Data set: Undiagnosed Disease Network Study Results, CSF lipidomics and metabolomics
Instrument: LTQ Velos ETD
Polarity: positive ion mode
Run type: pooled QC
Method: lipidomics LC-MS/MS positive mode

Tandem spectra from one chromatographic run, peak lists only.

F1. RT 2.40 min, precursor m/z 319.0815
#mass RelativeIntensity
90.0629 8
100.0760 13
110.0647 100
111.0679 14
133.0849 10
146.1631 8
162.1101 16
163.1168 46
164.1215 10
192.0975 17
233.1497 8
251.0231 9
253.1941 7
258.1134 14
271.1694 22
272.1738 45
273.1773 20

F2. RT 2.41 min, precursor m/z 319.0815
#mass RelativeIntensity
134.0401 11
163.1476 25
177.1544 12
179.0754 8
215.0742 12
217.1677 9
228.2204 9
229.1933 19
233.1670 10
243.8221 8
244.8329 7
259.1624 20
271.2025 18
272.2121 43
273.2841 31
275.0437 12
277.0611 21
287.2320 13
299.2372 43
300.2451 82
301.2892 100
302.2754 12

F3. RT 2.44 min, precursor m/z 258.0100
#mass RelativeIntensity
125.1199 8
147.0281 33
154.1005 28
160.0984 26
176.1333 27
190.0542 11
198.1204 11
240.2236 30
241.2197 100

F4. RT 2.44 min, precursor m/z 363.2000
#mass RelativeIntensity
102.9982 19
193.0081 57
193.0947 58
215.0770 100
221.0336 14
258.9576 19

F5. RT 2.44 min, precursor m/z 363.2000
#mass RelativeIntensity
121.1614 3
163.2051 2
192.2059 2
193.0882 100
215.0884 21
243.2332 4
245.1272 5
250.2891 2
264.1158 3
275.3319 2
281.0668 7
285.0923 4
288.1100 3
297.1172 3
304.1709 3
320.3319 2
327.3821 3
331.2840 5
344.2752 5
345.3416 7
346.3738 6
354.6807 6

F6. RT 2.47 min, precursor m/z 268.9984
#mass RelativeIntensity
104.9921 100
186.9954 15
193.1310 34
194.1347 5

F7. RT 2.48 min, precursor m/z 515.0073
#mass RelativeIntensity
104.9921 34
186.9955 100
268.9986 53

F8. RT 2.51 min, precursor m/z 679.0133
#mass RelativeIntensity
104.9919 11
186.9953 47
268.9982 100

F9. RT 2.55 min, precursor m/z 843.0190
#mass RelativeIntensity
514.9586 20
596.9638 6
677.3845 3
678.9406 100
761.0348 39

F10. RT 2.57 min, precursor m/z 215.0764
#mass RelativeIntensity
71.0159 4
83.0077 16
97.0758 5
101.1261 19
119.0436 100
154.1832 7
165.1389 5
172.1963 4
183.1880 3
186.2190 2
187.1858 5
194.1848 2
197.1686 31
198.1319 3

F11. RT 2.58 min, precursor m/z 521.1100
#mass RelativeIntensity
100.9782 6
104.9920 26
114.9019 6
133.0859 24
134.0891 8
149.0772 6
177.1109 9
186.9952 100
193.0942 8
215.0770 27
241.0855 5
264.1703 7
268.9985 75
297.0783 8
325.1096 5
357.1475 14
444.7888 5
445.2668 6
489.6813 5

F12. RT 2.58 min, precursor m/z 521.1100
#mass RelativeIntensity
269.0579 7
350.3661 8
350.9965 100
439.1124 6
460.0565 4
461.0767 39
503.2735 14
504.3197 28

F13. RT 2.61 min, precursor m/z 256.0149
#mass RelativeIntensity
125.8538 28
166.1261 14
173.0076 11
180.1398 24
188.0363 100
200.2108 7
210.1899 19
213.2460 93
215.0224 8
224.2454 21
237.1811 58
238.2422 82
239.1042 14
254.1835 35

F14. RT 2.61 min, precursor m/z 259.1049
#mass RelativeIntensity
241.0951 2
259.1050 100

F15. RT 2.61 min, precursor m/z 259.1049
#mass RelativeIntensity
99.0814 8
152.1763 10
211.1382 27
227.2897 17
229.0930 31
241.1676 100
242.1456 6

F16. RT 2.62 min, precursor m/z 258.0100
#mass RelativeIntensity
119.1349 15
155.0897 13
155.8855 21
168.1048 6
176.1286 100
198.2485 27
198.9514 26
212.1885 19
215.1904 36
224.9496 17
226.2203 49
239.2246 8
240.1535 6
241.1824 34

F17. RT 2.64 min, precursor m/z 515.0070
#mass RelativeIntensity
104.9920 33
186.9953 100
268.9983 48

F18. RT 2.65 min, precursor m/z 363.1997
#mass RelativeIntensity
104.9924 9
121.8554 5
150.1106 5
163.1116 12
177.8541 4
186.8740 4
193.0940 12
199.1028 14
215.0768 100
226.0534 5
238.8266 5
267.1747 6
312.9845 5

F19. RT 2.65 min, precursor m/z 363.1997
#mass RelativeIntensity
163.1219 2
193.1005 100
199.2117 2
215.0307 35
216.0421 2
247.0496 3
267.1447 3
269.1971 2
279.2796 2
280.1379 2
281.0753 18
282.1427 4
285.1891 3
292.2225 2
297.0761 5
327.2425 5
332.8384 3
345.2162 12

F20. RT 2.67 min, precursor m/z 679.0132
#mass RelativeIntensity
104.9920 11
186.9955 48
268.9984 100

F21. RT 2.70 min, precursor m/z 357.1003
#mass RelativeIntensity
193.0945 100
215.0772 10
256.0146 3
258.0120 5
275.1918 2

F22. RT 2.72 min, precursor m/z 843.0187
#mass RelativeIntensity
514.9341 19
596.8539 6
677.4607 2
678.9067 100
760.8927 37

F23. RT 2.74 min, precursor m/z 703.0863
#mass RelativeIntensity
350.9409 64
382.9102 100
538.9012 13
620.9275 18

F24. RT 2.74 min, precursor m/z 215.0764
#mass RelativeIntensity
97.0807 12
101.1090 18
113.0833 5
119.1059 100
140.0443 5
151.0287 8
168.0671 9
171.1365 23
172.2129 31
198.1165 17

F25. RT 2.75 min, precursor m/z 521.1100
#mass RelativeIntensity
264.2178 2
268.8965 6
350.9090 100
439.0538 7
461.0216 41
503.2578 3
504.3258 4

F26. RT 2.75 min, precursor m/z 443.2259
#mass RelativeIntensity
187.0330 9
251.1932 6
258.1590 6
270.9830 9
273.1722 78
278.9505 41
293.0305 73
295.2034 30
301.2604 6
309.9134 7
311.1992 6
313.1798 7
321.0698 5
361.0899 100
375.0077 27
383.3113 12
385.0330 30
407.3407 12
411.2547 21
425.2669 20
426.2482 11
443.2271 37

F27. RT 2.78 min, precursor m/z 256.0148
#mass RelativeIntensity
124.9990 11
133.0308 18
141.1604 16
145.0986 26
154.0476 28
173.1919 38
174.0606 7
179.1998 13
180.1694 37
186.8004 27
188.0228 50
213.1450 13
215.0832 52
216.2523 8
224.1500 100
228.2192 48
237.2851 44

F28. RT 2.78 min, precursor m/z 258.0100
#mass RelativeIntensity
116.1080 9
117.1577 9
160.0937 100
176.0664 12
199.1091 5
216.1755 6
223.2665 11
224.9163 22
227.1703 9
240.2762 47

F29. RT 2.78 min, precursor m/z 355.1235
#mass RelativeIntensity
107.9727 4
164.9853 3
191.0401 22
215.0775 15
256.0152 51
258.0117 12
273.1210 100
283.1919 4
286.0089 7
299.0062 7
323.7833 3
328.8617 4
345.7480 3

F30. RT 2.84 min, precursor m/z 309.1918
#mass RelativeIntensity
100.9817 16
110.1083 21
128.9538 66
129.0719 26
130.9012 18
139.8497 19
202.9144 18
292.1983 35
309.1961 100

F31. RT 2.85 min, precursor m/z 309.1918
#mass RelativeIntensity
117.0303 26
142.0850 4
171.2198 11
172.1535 5
175.0765 20
176.0790 9
177.1559 6
193.1967 6
206.1113 4
227.0772 19
233.2634 7
234.2548 8
235.2766 10
249.1543 8
251.0069 14
263.1604 6
265.2038 5
273.2745 11
274.2406 18
277.1397 14
291.0690 100
292.1994 37

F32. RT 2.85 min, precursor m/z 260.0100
#mass RelativeIntensity
259.0154 57
259.1051 45
259.1430 1
260.0090 100
260.1082 8
260.1565 1

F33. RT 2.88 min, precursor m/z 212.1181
#mass RelativeIntensity
116.1231 3
125.1532 3
135.0459 13
149.0848 15
151.1459 2
160.9475 3
162.1202 4
177.1800 38
183.2016 16
184.1703 5
193.0708 6
194.1926 23
195.1863 100
196.1973 2

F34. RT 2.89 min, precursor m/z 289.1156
#mass RelativeIntensity
156.1521 5
157.0984 5
159.0898 6
163.1575 8
164.9857 4
177.1504 5
182.1463 6
191.0432 5
193.1641 15
199.1344 11
201.1526 4
206.9879 6
215.9713 5
225.2424 5
229.1423 24
243.1222 8
246.1809 14
253.1634 5
257.0144 100
261.2025 7
271.1490 56
272.2014 12

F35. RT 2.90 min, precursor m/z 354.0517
#mass RelativeIntensity
172.2199 2
183.2288 1
191.0730 1
211.2297 1
227.2019 3
246.1521 1
255.9978 6
276.3051 2
283.0811 1
284.0513 11
293.1886 3
294.1949 7
295.1443 1
310.0327 1
319.1988 1
320.1917 2
321.1928 9
322.1247 5
335.2075 2
336.0902 6
337.1264 4
354.0468 100

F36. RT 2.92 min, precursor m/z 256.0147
#mass RelativeIntensity
125.1642 31
126.1636 36
154.1064 62
156.1408 4
159.0927 6
171.9986 22
212.1044 16
213.0494 16
220.1842 30
224.0419 9
237.1916 21
238.2268 100
239.2480 32

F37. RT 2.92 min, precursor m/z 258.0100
#mass RelativeIntensity
130.9688 9
132.0416 7
146.1744 4
153.1105 7
155.1228 30
159.0938 53
160.0899 100
170.9664 2
198.0544 3
202.1232 3
239.2594 5
240.2895 15
244.1330 3

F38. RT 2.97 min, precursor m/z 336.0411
#mass RelativeIntensity
150.9153 5
209.1078 5
232.2073 6
251.0447 10
254.1241 9
261.1844 39
275.1885 9
276.2136 15
277.2228 5
290.2161 7
291.1200 5
292.2838 5
293.2518 15
299.3051 5
300.2383 15
301.3531 17
303.0739 11
304.1234 26
308.0693 11
317.3021 51
318.2777 100
319.2939 36

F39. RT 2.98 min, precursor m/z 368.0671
#mass RelativeIntensity
194.1307 7
222.2415 2
224.2127 3
241.0927 2
252.2099 3
254.1991 3
255.9474 6
282.1463 3
308.3076 7
310.2711 5
325.2419 3
332.3497 4
333.2560 3
335.3418 5
336.0284 100
337.0148 2
338.1668 3
349.2868 5
350.2049 31
351.3107 9

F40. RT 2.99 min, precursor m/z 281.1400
#mass RelativeIntensity
163.0947 4
164.1009 3
173.0791 2
174.0853 2
188.0898 7
189.0962 8
205.1052 18
206.1113 20
220.1162 45
221.1221 100
248.1108 5
249.1171 11
281.1431 4

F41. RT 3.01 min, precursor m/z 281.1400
#mass RelativeIntensity
205.0808 18
206.0964 15
220.0661 10
221.0822 18
248.1017 53
249.0685 100
263.1090 5

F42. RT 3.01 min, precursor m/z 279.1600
#mass RelativeIntensity
95.0850 5
109.1012 5
120.9654 3
123.0801 2
123.1154 2
149.0233 100
196.9248 2
204.0989 5
209.1281 2
218.1018 3
219.1097 22
220.9714 4
243.2109 4
244.2137 4
247.1062 3
261.2226 6
262.2256 7
276.8157 2

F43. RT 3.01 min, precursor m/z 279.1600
#mass RelativeIntensity
149.0156 23
203.7842 3
205.0337 100
219.0986 2
243.1317 4
244.2170 3
247.0776 8
261.1236 16
262.2568 9

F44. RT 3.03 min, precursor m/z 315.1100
#mass RelativeIntensity
85.0842 11
102.0383 100
115.0688 6
123.0352 41
133.0736 5
153.1312 5
159.1436 7
176.0894 29
187.1888 10
216.0836 93
239.1385 4
240.2029 4
255.1434 97
256.1710 10
257.1762 6
260.1560 17
269.2502 18
273.1451 6
278.3276 4
279.1888 7
297.0919 22
297.7966 6

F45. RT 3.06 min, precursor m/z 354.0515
#mass RelativeIntensity
194.1190 2
197.1600 7
214.1903 10
246.1740 3
247.1828 4
256.1346 5
259.2535 3
267.1901 3
276.2550 6
277.2592 3
292.2220 2
294.2120 100
310.2439 2
311.3641 6
318.3392 7
319.2387 10
320.2294 3
321.1272 14
322.1629 14
335.2608 14
336.2423 19
337.1919 13

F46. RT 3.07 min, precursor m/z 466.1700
#mass RelativeIntensity
337.0236 13
393.0863 100
449.1483 18

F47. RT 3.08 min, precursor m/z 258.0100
#mass RelativeIntensity
155.1431 1
258.0123 100

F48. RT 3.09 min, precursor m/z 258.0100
#mass RelativeIntensity
114.1485 6
133.1661 12
154.1498 12
155.1269 100
156.0388 7
159.1364 25
171.1409 10
174.1101 6
175.1181 7
187.2053 9
189.2365 27
190.1996 7
195.0344 6
199.1011 8
212.2439 8
223.1782 10
226.1889 7
229.1323 9
229.9877 9
239.0960 38
240.1552 84
241.1374 36

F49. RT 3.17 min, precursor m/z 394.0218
#mass RelativeIntensity
318.0638 3
334.2184 9
336.9290 100
337.9723 22
362.1840 3
376.1280 12
377.1338 5
394.0234 54

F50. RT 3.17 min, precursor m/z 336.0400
#mass RelativeIntensity
241.0043 1
308.0464 9
336.0415 100

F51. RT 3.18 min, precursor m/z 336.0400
#mass RelativeIntensity
137.1108 6
155.1609 6
209.0570 6
215.0570 7
220.2758 6
222.2529 5
265.2413 14
275.2214 5
276.2346 12
277.0634 7
290.2525 10
292.2231 12
293.2452 7
299.2582 6
300.2629 8
301.2539 11
304.2290 12
307.3232 9
308.1427 5
317.2882 57
318.2229 100
319.2577 63

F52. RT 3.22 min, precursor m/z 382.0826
#mass RelativeIntensity
194.1013 4
210.0429 4
238.1782 3
253.1638 10
280.1828 5
282.1177 3
296.2700 6
297.0294 4
306.2385 3
314.2674 3
319.3152 7
321.3006 4
322.2017 6
324.1244 21
339.3549 3
346.2554 6
347.1926 5
350.0230 100
350.9797 3
363.2717 10
364.1783 31
365.2670 24

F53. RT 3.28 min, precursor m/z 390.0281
#mass RelativeIntensity
256.1520 9
280.1754 9
283.1665 8
284.1088 14
285.9312 12
299.0642 11
305.0317 20
313.2220 18
319.2701 11
330.1986 21
332.1962 36
335.1733 15
344.1836 8
352.3154 19
353.3056 19
354.2875 19
355.1574 9
357.1979 18
358.2133 11
371.3582 43
372.1883 100
373.0508 74

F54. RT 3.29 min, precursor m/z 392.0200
#mass RelativeIntensity
113.1382 13
149.0482 28
150.0021 11
211.1689 28
224.1247 13
256.0958 24
279.1152 23
284.1679 15
285.1765 22
294.1213 10
306.9420 10
329.1690 11
332.2169 30
333.1436 16
334.1883 54
347.1904 18
351.1813 21
359.3195 18
360.2432 28
373.0689 34
374.2640 100
375.2210 43

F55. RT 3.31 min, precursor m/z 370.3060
#mass RelativeIntensity
169.0825 3
225.1117 4
229.1045 2
256.0157 5
275.2007 8
284.0105 2
292.2269 8
293.2108 4
306.0306 21
310.0619 88
310.2364 5
311.0662 4
332.2190 7
334.2351 100
338.0282 11
338.0621 20
342.0669 3

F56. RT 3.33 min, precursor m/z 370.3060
#mass RelativeIntensity
225.1684 2
230.1386 3
292.2261 5
294.2678 15
307.2380 4
310.2082 59
311.2373 6
312.2709 31
314.1638 2
317.3354 3
328.2640 3
332.1877 6
334.2433 100
335.3223 7
338.1416 30
342.1853 2
343.2123 2
352.1832 24
353.2401 18
362.2955 2

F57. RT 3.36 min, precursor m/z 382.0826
#mass RelativeIntensity
194.1034 5
210.1948 4
224.1650 2
256.1132 3
296.2698 6
297.0147 3
307.2493 3
311.3334 2
319.1969 5
321.3804 3
322.1498 5
323.2538 4
324.0437 4
337.2260 2
338.2035 3
346.2615 5
347.3715 2
350.1805 100
350.9843 3
363.2978 8
364.1860 24
365.2851 18

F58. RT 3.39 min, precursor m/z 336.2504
#mass RelativeIntensity
197.2311 4
215.2291 18
276.2170 14
290.3347 4
300.1854 9
301.2781 6
304.1433 12
318.2488 100
319.2092 50

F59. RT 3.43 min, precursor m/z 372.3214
#mass RelativeIntensity
109.9887 4
115.0940 8
115.9099 5
121.0691 7
128.9535 9
186.0580 26
187.1510 10
211.8204 5
294.0348 5
312.0577 26
334.2350 100
336.1926 12
336.2516 57
354.2052 16
355.3964 6

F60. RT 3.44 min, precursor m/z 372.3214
#mass RelativeIntensity
189.2052 8
251.2589 7
276.2382 14
287.1612 5
291.2189 9
296.2565 80
302.3690 5
311.1118 5
312.1093 17
313.0846 10
314.2098 21
315.9269 5
318.3406 6
319.3557 5
329.3690 9
334.2338 100
336.2534 63
337.1570 16
340.1915 23
354.1642 58
355.1533 57
356.1937 5

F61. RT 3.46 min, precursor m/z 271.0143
#mass RelativeIntensity
89.1112 4
133.1113 5
151.1495 9
165.1407 10
171.1899 4
177.1096 8
185.1830 4
187.1242 4
197.0691 7
199.1798 5
209.2446 11
211.2500 10
215.0757 7
217.2256 7
225.2230 10
227.2178 9
229.1421 7
235.0894 10
243.2215 11
252.2436 21
253.2494 100
254.2975 40

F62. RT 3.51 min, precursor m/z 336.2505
#mass RelativeIntensity
197.2135 4
215.1216 18
256.1409 4
272.1159 4
275.0978 4
276.1521 8
290.3317 8
293.2395 8
300.2699 9
304.2273 12
317.2924 11
318.2435 100
319.1948 41

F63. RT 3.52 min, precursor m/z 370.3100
#mass RelativeIntensity
169.0832 9
229.1042 12
230.1085 2
309.2756 3
316.2262 3
332.2196 5
334.2351 100
